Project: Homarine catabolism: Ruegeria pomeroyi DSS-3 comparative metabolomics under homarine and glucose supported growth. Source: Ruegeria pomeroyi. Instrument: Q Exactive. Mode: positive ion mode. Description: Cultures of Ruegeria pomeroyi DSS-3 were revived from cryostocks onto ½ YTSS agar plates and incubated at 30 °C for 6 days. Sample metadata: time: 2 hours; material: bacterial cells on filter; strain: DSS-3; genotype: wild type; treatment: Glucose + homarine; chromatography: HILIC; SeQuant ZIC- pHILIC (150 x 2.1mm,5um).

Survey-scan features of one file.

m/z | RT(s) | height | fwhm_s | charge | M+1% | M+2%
123.0667 | 362 | 3.2e5 | 5 | - | - | -
125.0823 | 362 | 2.3e5 | 17 | - | - | -
179.0929 | 362 | 2.2e5 | 7 | - | - | -
126.0664 | 362 | 2.2e5 | 5 | - | - | -
194.1038 | 362 | 2.2e5 | 6 | - | - | -
152.0817 | 362 | 2.0e5 | 4 | - | - | -
199.1270 | 363 | 3.3e6 | 23 | - | - | -
141.0738 | 365 | 1.1e8 | 25 | 1 | 4 | 3
142.0800 | 365 | 3.4e7 | 25 | 1 | 8 | 1
200.1338 | 365 | 9.0e5 | 24 | 1 | 13 | -
97.0845 | 366 | 9.4e5 | 18 | - | - | -
98.0908 | 366 | 3.0e5 | 24 | - | - | -
147.0917 | 366 | 2.1e5 | 332 | - | - | -
123.1001 | 367 | 2.9e5 | 45 | - | - | -
92.0375 | 370 | 1.0e6 | 629 | - | - | -
114.0917 | 370 | 2.7e5 | 229 | - | - | -
178.1227 | 372 | 2.5e5 | 287 | 1 | 13 | -
61.0404 | 380 | 9.0e5 | 15 | - | - | -
261.1211 | 384 | 2.1e5 | 168 | - | - | -
161.0922 | 390 | 3.0e5 | 42 | - | - | -
98.0718 | 391 | 2.5e5 | 9 | - | - | -
118.0655 | 396 | 3.8e5 | 13 | - | - | -
98.0718 | 409 | 4.3e5 | 4 | - | - | -
112.0873 | 409 | 3.0e5 | 4 | - | - | -
97.0766 | 409 | 3.0e5 | 4 | - | - | -
98.0718 | 417 | 1.6e6 | 3 | - | - | -
101.0714 | 417 | 1.3e6 | 4 | - | - | -
73.0768 | 417 | 1.3e6 | 4 | - | - | -
112.0873 | 417 | 9.2e5 | 3 | - | - | -
97.0766 | 417 | 7.3e5 | 3 | - | - | -
122.0715 | 417 | 4.5e5 | 3 | - | - | -
140.0819 | 417 | 4.3e5 | 3 | - | - | -
110.0717 | 417 | 4.3e5 | 3 | - | - | -
137.0823 | 417 | 4.2e5 | 3 | 1 | 11 | -
124.0872 | 417 | 3.5e5 | 3 | - | - | -
136.0870 | 417 | 2.9e5 | 3 | - | - | -
151.0979 | 417 | 2.8e5 | 3 | - | - | -
154.0976 | 417 | 2.5e5 | 3 | - | - | -
85.0767 | 417 | 2.2e5 | 4 | - | - | -
163.0979 | 417 | 2.2e5 | 4 | - | - | -
141.0739 | 418 | 6.9e5 | 4 | 1 | 7 | -
142.0802 | 418 | 2.3e5 | 4 | - | - | -
90.0919 | 419 | 6.5e5 | 15 | 1 | 5 | -
162.0762 | 420 | 9.5e5 | 19 | - | - | -
101.0713 | 427 | 1.1e7 | 4 | - | - | -
98.0717 | 427 | 9.0e6 | 4 | - | - | -
73.0767 | 427 | 8.9e6 | 4 | - | - | -
97.0765 | 427 | 8.3e6 | 4 | - | - | -
112.0872 | 427 | 6.6e6 | 4 | - | - | -
141.0738 | 427 | 4.0e6 | 4 | - | - | -
124.0871 | 427 | 2.5e6 | 4 | - | - | -
110.0716 | 427 | 2.4e6 | 4 | - | - | -
140.0818 | 427 | 2.2e6 | 4 | - | - | -
122.0715 | 427 | 2.1e6 | 4 | - | - | -
137.0822 | 427 | 2.1e6 | 4 | - | - | -
87.0923 | 427 | 2.0e6 | 4 | - | - | -
85.0766 | 427 | 1.9e6 | 4 | - | - | -
136.0870 | 427 | 1.8e6 | 4 | - | - | -
111.0920 | 427 | 1.6e6 | 4 | - | - | -
151.0979 | 427 | 1.6e6 | 6 | 1 | 7 | -
154.0975 | 427 | 1.6e6 | 4 | - | - | -
115.0869 | 427 | 1.2e6 | 4 | - | - | -
142.0801 | 427 | 1.2e6 | 4 | 1 | 16 | -
102.0666 | 427 | 9.9e5 | 4 | - | - | -
163.0979 | 427 | 9.8e5 | 5 | - | - | -
123.0667 | 427 | 9.8e5 | 6 | - | - | -
95.0609 | 427 | 9.5e5 | 4 | - | - | -
89.0715 | 427 | 9.0e5 | 4 | - | - | -
149.0822 | 427 | 8.7e5 | 4 | - | - | -
117.0661 | 427 | 7.9e5 | 4 | - | - | -
126.0663 | 427 | 7.7e5 | 4 | - | - | -
126.1027 | 427 | 7.6e5 | 4 | - | - | -
164.0931 | 427 | 7.2e5 | 4 | - | - | -
125.0823 | 427 | 7.0e5 | 4 | - | - | -
127.0867 | 427 | 6.6e5 | 4 | - | - | -
125.0711 | 427 | 6.6e5 | 4 | - | - | -
169.1084 | 427 | 6.5e5 | 6 | - | - | -
113.0712 | 427 | 6.4e5 | 4 | - | - | -
152.0819 | 427 | 6.4e5 | 6 | - | - | -
103.0870 | 427 | 6.2e5 | 4 | - | - | -
84.0562 | 427 | 5.9e5 | 4 | - | - | -
148.0869 | 427 | 5.4e5 | 6 | - | - | -
128.0819 | 427 | 5.3e5 | 4 | - | - | -
109.0764 | 427 | 5.3e5 | 4 | - | - | -
99.0557 | 427 | 5.2e5 | 4 | - | - | -
145.0972 | 427 | 5.0e5 | 4 | - | - | -
99.0921 | 427 | 4.9e5 | 5 | - | - | -
114.0665 | 427 | 4.8e5 | 4 | - | - | -
568.2970 | 427 | 4.5e5 | 5 | - | - | -
156.0768 | 427 | 4.4e5 | 6 | - | - | -
206.1037 | 427 | 4.3e5 | 5 | - | - | -
100.0510 | 427 | 4.0e5 | 4 | - | - | -
108.0560 | 427 | 4.0e5 | 5 | - | - | -
165.0771 | 427 | 4.0e5 | 7 | - | - | -
138.0662 | 427 | 3.9e5 | 4 | - | - | -
176.0931 | 427 | 3.9e5 | 5 | - | - | -
199.1270 | 427 | 3.6e5 | 4 | 1 | 21 | -
87.0559 | 427 | 3.3e5 | 4 | - | - | -
195.1238 | 427 | 3.2e5 | 4 | - | - | -
111.0556 | 427 | 3.2e5 | 4 | - | - | -
